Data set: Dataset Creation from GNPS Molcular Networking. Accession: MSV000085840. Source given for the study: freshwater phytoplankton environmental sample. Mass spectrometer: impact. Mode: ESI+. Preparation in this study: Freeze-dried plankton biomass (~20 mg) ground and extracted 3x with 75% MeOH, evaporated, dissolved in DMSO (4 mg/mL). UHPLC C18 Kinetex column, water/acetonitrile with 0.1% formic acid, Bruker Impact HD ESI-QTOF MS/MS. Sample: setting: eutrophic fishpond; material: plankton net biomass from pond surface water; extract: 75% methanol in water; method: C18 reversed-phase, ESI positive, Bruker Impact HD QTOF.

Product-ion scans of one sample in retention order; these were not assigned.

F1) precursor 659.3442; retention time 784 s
431.1895 0.04
397.2460 0.11
360.1553 0.15
263.1032 0.11
235.1067 0.09
230.1584 0.12
229.1546 1.00
184.0749 0.06
169.0971 0.17
141.1018 0.06
104.1071 0.03

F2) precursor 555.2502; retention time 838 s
555.2427 1.00
553.2278 0.04
427.1604 0.04
184.0732 0.08

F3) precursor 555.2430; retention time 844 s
555.2415 1.00
553.2267 0.04
467.1912 0.07
184.0739 0.07
104.1063 0.05

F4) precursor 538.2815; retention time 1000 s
538.2788 0.32
520.2657 0.04
506.2500 0.06
323.1855 0.02
258.1106 0.03
249.1500 0.03
185.0766 0.04
184.0735 1.00
105.1103 0.04
104.1071 0.76

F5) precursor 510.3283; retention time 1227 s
508.3036 0.03
494.3383 0.03
493.3340 0.17
492.3308 0.48
475.3264 0.02
474.3202 0.06
258.1093 0.02
237.1525 0.03
236.1492 0.24
185.0770 0.07
184.0734 1.00
124.9999 0.03
105.1098 0.03
104.1070 0.46

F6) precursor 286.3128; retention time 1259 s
286.3111 1.00
284.3321 0.08
269.3054 0.02
268.3007 0.11

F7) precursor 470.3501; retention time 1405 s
468.3089 0.14
451.3006 0.02
450.2978 0.05
285.2426 0.04
258.1101 0.02
185.0767 0.11
184.0735 1.00
124.9997 0.03
105.1102 0.05
104.1071 0.56

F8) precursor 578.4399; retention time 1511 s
477.2964 0.04
233.1745 0.19
221.1376 0.04
184.0737 0.04
177.1124 0.16
176.1367 0.04
175.1330 0.40
155.0985 0.04
133.0859 0.28
124.0808 0.05
118.0944 0.08
117.0910 1.00
115.0755 0.18
108.0857 0.08
104.1070 0.04
102.0679 0.04
99.0808 0.06
89.0597 0.04

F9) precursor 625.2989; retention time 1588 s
625.2933 0.19
623.2872 1.00
607.2824 0.18
606.2795 0.77
605.2767 0.95
592.2632 0.03
591.2604 0.04
575.2563 0.03
574.2534 0.14
573.2504 0.20
564.2726 0.04
547.2620 0.11
546.2585 0.59
545.2550 0.81
459.2172 0.03
177.1117 0.04
133.0858 0.06
117.0908 0.03

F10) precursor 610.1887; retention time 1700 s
418.9950 0.04
415.0368 0.09
400.9848 0.08
357.0682 0.13
356.0705 0.28
355.0701 1.00
299.0620 0.19
285.0093 0.14
281.0513 0.16
266.9992 0.11
240.0959 0.05
239.0950 0.24
222.0861 0.04
221.0844 0.23
167.0554 0.06
149.0448 0.12
147.0656 0.08
117.0908 0.04

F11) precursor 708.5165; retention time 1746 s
665.4600 0.04
664.4573 0.21
663.4544 0.46
609.3987 0.05
608.3955 0.36
607.3918 1.00
553.3350 0.03
552.3329 0.26
551.3291 0.83
496.2695 0.08
495.2664 0.33
439.2057 0.03
117.0910 0.03
